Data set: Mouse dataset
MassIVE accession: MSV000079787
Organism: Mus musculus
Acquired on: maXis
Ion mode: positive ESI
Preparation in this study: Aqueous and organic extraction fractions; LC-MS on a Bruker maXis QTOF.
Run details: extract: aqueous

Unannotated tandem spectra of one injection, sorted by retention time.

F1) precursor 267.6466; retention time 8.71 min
# very strong [>50%]
104.1056, 118.9195, 136.9292, 162.9454, 184.0728
# strong [15-50%]
112.9904, 154.9417, 180.9581, 198.9658, 210.9674

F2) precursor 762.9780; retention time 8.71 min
# very strong [>50%]
104.1064, 459.2485, 518.3192
# strong [15-50%]
184.0724, 478.3293, 496.3390, 515.3104, 515.8116, 762.9789
# medium [4-15%]
485.7785

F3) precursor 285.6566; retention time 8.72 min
# very strong [>50%]
104.1057, 112.9888, 136.9309, 162.9465, 184.0725
# strong [15-50%]
124.9997, 154.9395, 180.9562, 192.9576, 210.9680

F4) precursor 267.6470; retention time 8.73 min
# very strong [>50%]
104.1065, 136.9310, 180.9572, 184.0720
# strong [15-50%]
112.9894, 118.9211, 124.9985, 154.9413, 162.9454, 210.9658

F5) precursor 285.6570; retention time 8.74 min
# very strong [>50%]
184.0729
# strong [15-50%]
104.1063, 112.9894, 118.9191, 136.9302, 154.9406, 162.9458, 180.9563, 192.9572, 210.9674

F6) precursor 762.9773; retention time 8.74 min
# very strong [>50%]
104.1060, 459.2462, 518.3212
# strong [15-50%]
184.0730, 313.2737, 478.3276, 496.3376, 515.3102, 762.9838
# medium [4-15%]
485.7745

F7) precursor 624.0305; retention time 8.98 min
# very strong [>50%]
622.0291
# medium [4-15%]
477.9889, 540.0056, 558.0171
# weak [<4%]
393.9695, 413.9718, 455.9877, 475.9933, 624.0320

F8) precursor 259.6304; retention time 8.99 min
# very strong [>50%]
136.9311
# strong [15-50%]
112.9921, 118.9189, 130.9958, 154.9412, 172.9485, 192.9569
# medium [4-15%]
160.9555, 193.0087, 230.9955

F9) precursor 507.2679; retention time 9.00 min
# very strong [>50%]
184.0721, 195.0023, 313.2697, 507.2697
# strong [15-50%]
98.9855, 104.1043, 337.2750, 415.2338
# medium [4-15%]
177.0322, 367.1716

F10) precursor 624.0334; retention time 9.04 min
# very strong [>50%]
622.0292
# medium [4-15%]
477.9881, 540.0049
# weak [<4%]
393.9711, 415.9738, 455.9854, 475.9930, 541.0069, 558.0164, 624.0284

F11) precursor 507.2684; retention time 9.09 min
# very strong [>50%]
184.0727
# strong [15-50%]
104.1055, 195.0045, 507.2639
# medium [4-15%]
124.9988, 313.2759, 314.2769, 365.3033, 489.2462, 492.3482

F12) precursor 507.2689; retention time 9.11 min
# very strong [>50%]
184.0729
# strong [15-50%]
104.1058, 195.0034, 313.2753, 365.3007, 507.2733
# medium [4-15%]
109.0992, 124.9996, 176.9928, 314.2731

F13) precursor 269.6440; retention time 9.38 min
# very strong [>50%]
136.9294
# strong [15-50%]
118.9201, 154.9379, 192.9553, 210.9691
# medium [4-15%]
122.9113, 126.9712, 157.0996, 174.9438, 225.1050

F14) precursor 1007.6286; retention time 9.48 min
# very strong [>50%]
341.3041, 524.3690
# strong [15-50%]
184.0719, 342.3081, 464.3087, 482.3220, 525.3706
# medium [4-15%]
104.1072, 198.0540, 483.3286

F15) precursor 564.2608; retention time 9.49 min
# very strong [>50%]
459.2144, 477.2242, 495.2337
# strong [15-50%]
136.9288, 210.9686, 459.7161, 478.2367, 520.2700, 534.2454, 561.3990

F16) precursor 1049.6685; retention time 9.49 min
# very strong [>50%]
524.3684
# strong [15-50%]
104.1061, 184.0735, 341.3041, 525.3706
# medium [4-15%]
421.2697, 506.3574, 526.3104, 526.3770, 1047.7333

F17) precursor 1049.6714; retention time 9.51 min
# very strong [>50%]
524.3683
# strong [15-50%]
184.0727, 341.3048, 525.3725
# medium [4-15%]
104.1062, 421.2726, 506.3621, 508.3021, 526.3141, 526.3809

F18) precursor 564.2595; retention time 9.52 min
# very strong [>50%]
477.2256
# strong [15-50%]
104.1025, 267.9879, 459.2157, 468.2190, 495.2349, 534.2498, 535.2554, 561.3976, 562.3987

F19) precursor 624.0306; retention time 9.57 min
# very strong [>50%]
622.0276
# medium [4-15%]
477.9871, 540.0059, 558.0134
# weak [<4%]
393.9724, 413.9779, 415.9732, 455.9883, 475.9946, 624.0308

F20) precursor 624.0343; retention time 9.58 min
# very strong [>50%]
622.0285
# medium [4-15%]
477.9880, 540.0045
# weak [<4%]
393.9700, 413.9767, 455.9828, 475.9926, 541.0009, 558.0148, 624.0292

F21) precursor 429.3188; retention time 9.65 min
# very strong [>50%]
429.3190
# medium [4-15%]
140.9936, 161.9662, 184.0707, 279.0211, 295.1210, 367.1717, 368.1028, 369.9149, 426.3442

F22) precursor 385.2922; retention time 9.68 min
# very strong [>50%]
385.2940
# medium [4-15%]
217.9601, 231.9372, 253.9183, 284.2650, 299.0179, 304.0914, 336.3693, 337.9446, 339.2151

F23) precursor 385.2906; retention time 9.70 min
# very strong [>50%]
385.2914
# medium [4-15%]
132.9240, 206.9981, 212.9504, 246.9612, 254.9214, 269.0034, 277.9851, 313.0374, 339.2174

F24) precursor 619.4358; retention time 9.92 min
# very strong [>50%]
540.0049
# strong [15-50%]
393.9709, 413.9753, 455.9881, 475.9915, 477.9862, 558.0172
# medium [4-15%]
289.9435, 415.9712, 619.4341

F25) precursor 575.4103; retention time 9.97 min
# very strong [>50%]
575.4097
# strong [15-50%]
184.0729
# medium [4-15%]
173.0562, 232.1464, 368.0801, 423.4072, 430.5298, 456.3900, 460.2972, 461.5576

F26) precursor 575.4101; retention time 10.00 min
# very strong [>50%]
575.4090
# strong [15-50%]
184.0714
# medium [4-15%]
206.9465, 262.1084, 349.9842, 374.8348, 431.4388, 480.1569, 491.2315, 507.6610

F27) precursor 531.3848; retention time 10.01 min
# very strong [>50%]
531.3813
# strong [15-50%]
336.0300, 341.3038, 377.1696, 387.0117
# medium [4-15%]
197.9646, 221.9568, 250.8452, 362.0492, 400.9549

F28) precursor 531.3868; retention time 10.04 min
# very strong [>50%]
531.3792
# medium [4-15%]
243.9585, 348.8273, 354.1742, 356.3236, 357.0791, 360.8990, 388.8345, 410.0030, 436.5343

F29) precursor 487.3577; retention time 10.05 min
# very strong [>50%]
487.3565
# medium [4-15%]
151.0058, 206.9465, 228.8921, 234.9030, 277.7993, 316.1615, 318.8709, 329.0474, 467.3307

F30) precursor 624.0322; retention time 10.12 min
# very strong [>50%]
622.0288
# medium [4-15%]
455.9868, 477.9882, 540.0056, 558.0148
# weak [<4%]
393.9710, 475.9887, 624.0336
